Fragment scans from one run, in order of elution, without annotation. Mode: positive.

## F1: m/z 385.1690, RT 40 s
ProductMz, Abundance
151.073, 100
165.088, 32
139.073, 28
252.073, 17
195.099, 15
153.088, 13
321.115, 12
194.079, 8
292.089, 7
183.099, 7
163.073, 4
253.074, 4
152.077, 2
180.100, 2

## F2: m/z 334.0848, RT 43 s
ProductMz, Abundance
288.053, 100
293.058, 88
270.042, 87
311.069, 21
158.974, 13
252.032, 8
294.062, 8
289.056, 8
176.985, 7
334.084, 6
271.045, 5
257.081, 3
224.037, 2
312.072, 2

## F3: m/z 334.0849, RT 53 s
ProductMz, Abundance
288.053, 100
270.042, 88
293.058, 88
311.069, 23
158.974, 12
252.031, 8
294.062, 7
289.056, 7
271.045, 7
176.984, 5
334.085, 5
139.073, 3
151.073, 2
224.036, 2

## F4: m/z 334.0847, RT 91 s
ProductMz, Abundance
293.058, 100
288.053, 71
270.042, 65
311.069, 26
287.034, 9
299.035, 9
158.974, 8
294.062, 8
252.031, 7
334.085, 7
289.056, 5
271.045, 4
176.984, 4
291.181, 4

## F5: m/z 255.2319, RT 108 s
ProductMz, Abundance
177.103, 100
81.070, 95
83.086, 84
123.044, 81
69.070, 80
135.117, 76
193.050, 70
57.070, 68
95.086, 63
121.101, 61
97.101, 60
71.086, 59
195.114, 58
219.211, 58

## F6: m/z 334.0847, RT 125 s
ProductMz, Abundance
288.053, 100
270.042, 87
293.058, 78
311.069, 22
158.974, 12
294.062, 8
289.055, 8
252.031, 7
176.984, 7
271.046, 7
334.084, 5
224.036, 3
312.071, 2
121.028, 2

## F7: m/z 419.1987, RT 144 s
ProductMz, Abundance
249.107, 100
205.081, 53
237.107, 15
419.203, 13
161.055, 7
250.110, 6
193.080, 3
206.083, 3
134.096, 2

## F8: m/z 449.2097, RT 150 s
ProductMz, Abundance
249.107, 100
387.172, 69
205.081, 52
173.055, 25
237.107, 21
419.198, 12
388.176, 8
272.081, 8
248.080, 7
409.165, 7
217.081, 7
161.055, 6
151.073, 6
148.062, 4

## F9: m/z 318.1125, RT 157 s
ProductMz, Abundance
272.081, 100
290.091, 29
254.070, 10
295.097, 9
102.092, 9
273.085, 6
253.038, 5
151.072, 4
236.058, 4
123.117, 3
124.120, 3
139.073, 3
103.095, 3
229.074, 2

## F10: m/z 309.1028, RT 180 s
ProductMz, Abundance
286.087, 100
242.097, 15
309.102, 7
287.090, 6
268.075, 5
143.094, 3
123.117, 3
258.092, 3
265.109, 2
202.108, 2
81.070, 2
228.160, 2
291.097, 2
116.107, 2

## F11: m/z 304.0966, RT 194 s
ProductMz, Abundance
258.065, 100
276.075, 24
240.054, 16
113.060, 13
281.081, 10
260.090, 7
259.068, 5
222.043, 3
197.048, 2
263.070, 2
215.059, 2
123.117, 2
277.079, 2
202.107, 1

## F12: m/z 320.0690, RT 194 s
ProductMz, Abundance
279.042, 100
274.037, 67
256.027, 66
297.053, 20
320.069, 11
280.045, 9
158.974, 6
238.015, 6
257.029, 4
275.040, 4
206.042, 3
176.984, 3
160.095, 2
302.155, 2

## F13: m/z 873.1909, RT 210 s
ProductMz, Abundance
309.064, 100
595.112, 72
551.123, 66
291.054, 48
335.044, 42
353.054, 33
533.112, 24
489.122, 16
327.075, 14
596.115, 12
471.111, 12
507.132, 11
273.043, 11
317.033, 10

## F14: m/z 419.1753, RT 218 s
ProductMz, Abundance
419.175, 100
362.105, 34
378.050, 22
363.111, 13
345.017, 2
401.162, 2
360.040, 2
177.089, 2
401.270, 2
377.042, 2
383.258, 1
336.041, 1
364.116, 1
336.003, 1

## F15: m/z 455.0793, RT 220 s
ProductMz, Abundance
287.070, 100
315.065, 80
316.072, 44
288.075, 17
333.076, 15
307.060, 6
317.077, 5
455.080, 4
437.069, 4
259.075, 3
303.065, 3
305.080, 3
410.193, 2
334.080, 2

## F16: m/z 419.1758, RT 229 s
ProductMz, Abundance
419.175, 100
362.105, 15
363.112, 11
378.051, 5
364.116, 1
324.102, 1
401.159, 1
345.017, 1

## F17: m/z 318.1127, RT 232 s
ProductMz, Abundance
272.081, 100
148.076, 53
290.091, 25
295.097, 18
254.070, 12
278.051, 11
170.060, 11
120.081, 9
149.079, 8
273.084, 8
299.139, 6
277.086, 4
236.058, 4
195.029, 4

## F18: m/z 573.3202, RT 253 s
ProductMz, Abundance
207.099, 100
177.088, 79
283.151, 66
301.162, 19
195.099, 19
165.088, 11
315.177, 8
239.125, 7
237.160, 6
163.073, 6
209.165, 5
208.102, 5
253.140, 5
269.135, 5

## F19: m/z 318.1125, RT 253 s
ProductMz, Abundance
272.080, 100
290.091, 27
204.066, 15
254.070, 14
295.096, 14
186.055, 12
273.084, 7
120.044, 6
156.102, 5
277.086, 4
236.058, 4
229.075, 3
205.069, 3
211.064, 2

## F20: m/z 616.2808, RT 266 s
ProductMz, Abundance
419.176, 100
616.279, 30
385.198, 23
511.266, 23
571.287, 15
512.270, 13
420.179, 12
572.291, 10
386.202, 8
315.120, 8
573.300, 3
441.188, 3
445.219, 3
355.151, 3

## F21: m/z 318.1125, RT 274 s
ProductMz, Abundance
272.081, 100
290.091, 26
295.097, 23
259.060, 16
254.070, 12
273.084, 7
277.086, 6
236.058, 4
318.113, 3
229.074, 3
278.050, 3
211.064, 2
313.107, 2
301.144, 2

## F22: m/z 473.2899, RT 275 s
ProductMz, Abundance
437.269, 100
455.279, 95
473.294, 92
216.124, 88
81.070, 85
123.117, 80
376.052, 73
258.170, 64
97.065, 64
111.081, 56
314.048, 56
433.166, 55
95.086, 48
437.225, 46

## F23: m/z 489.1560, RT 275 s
ProductMz, Abundance
392.066, 100
448.129, 75
336.004, 20
393.069, 12
449.132, 11
345.016, 10
374.056, 5
350.055, 4
391.058, 4
278.982, 4
334.995, 4
489.157, 2
419.090, 2
280.050, 2

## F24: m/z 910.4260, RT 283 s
ProductMz, Abundance
448.129, 100
392.066, 84
695.310, 19
620.266, 18
409.274, 18
449.132, 17
677.299, 12
393.069, 12
445.295, 11
336.004, 10
647.290, 5
448.231, 5
387.189, 4
419.175, 4

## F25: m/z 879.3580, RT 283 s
ProductMz, Abundance
448.129, 100
392.066, 90
387.189, 43
345.178, 18
449.132, 17
336.004, 12
393.070, 11
419.175, 7
388.191, 6
178.084, 5
345.016, 5
402.087, 5
467.139, 4
448.231, 4

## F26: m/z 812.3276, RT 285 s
ProductMz, Abundance
392.066, 100
448.129, 90
573.213, 67
517.151, 23
350.056, 20
574.216, 15
336.004, 14
449.132, 14
419.128, 13
393.069, 13
345.016, 6
518.153, 4
322.061, 4
374.056, 4

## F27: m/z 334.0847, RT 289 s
ProductMz, Abundance
293.058, 100
288.053, 65
270.042, 63
334.085, 28
311.069, 20
257.081, 14
294.061, 10
158.974, 9
252.031, 7
271.045, 5
176.984, 4
289.055, 4
163.112, 3
123.044, 3

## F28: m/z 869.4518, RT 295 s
ProductMz, Abundance
454.220, 100
438.225, 46
455.223, 14
410.194, 10
439.228, 8
226.032, 6
394.199, 6
404.204, 5
392.066, 2
448.129, 2
210.038, 2
436.210, 2
628.208, 2
411.196, 1

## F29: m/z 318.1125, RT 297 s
ProductMz, Abundance
272.081, 100
290.091, 27
295.096, 25
254.070, 12
273.084, 6
149.133, 6
285.040, 5
277.086, 5
318.113, 4
188.055, 4
236.058, 4
175.112, 3
286.043, 3
229.074, 3

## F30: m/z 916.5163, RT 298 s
ProductMz, Abundance
438.225, 100
501.282, 66
439.228, 17
394.199, 14
502.286, 9
483.272, 7
454.220, 5
448.128, 4
392.066, 4
210.037, 3
500.273, 3
395.201, 2
499.265, 2
485.289, 2

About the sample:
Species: Alternaria
Mass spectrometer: Q Exactive
Extract: ethyl acetate
Method: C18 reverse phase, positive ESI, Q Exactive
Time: 3 weeks
Material: fungal culture extract
Dataset: Chemical and Genetic Fungal Diversity
Keywords: LCMS, ALTERNARIA
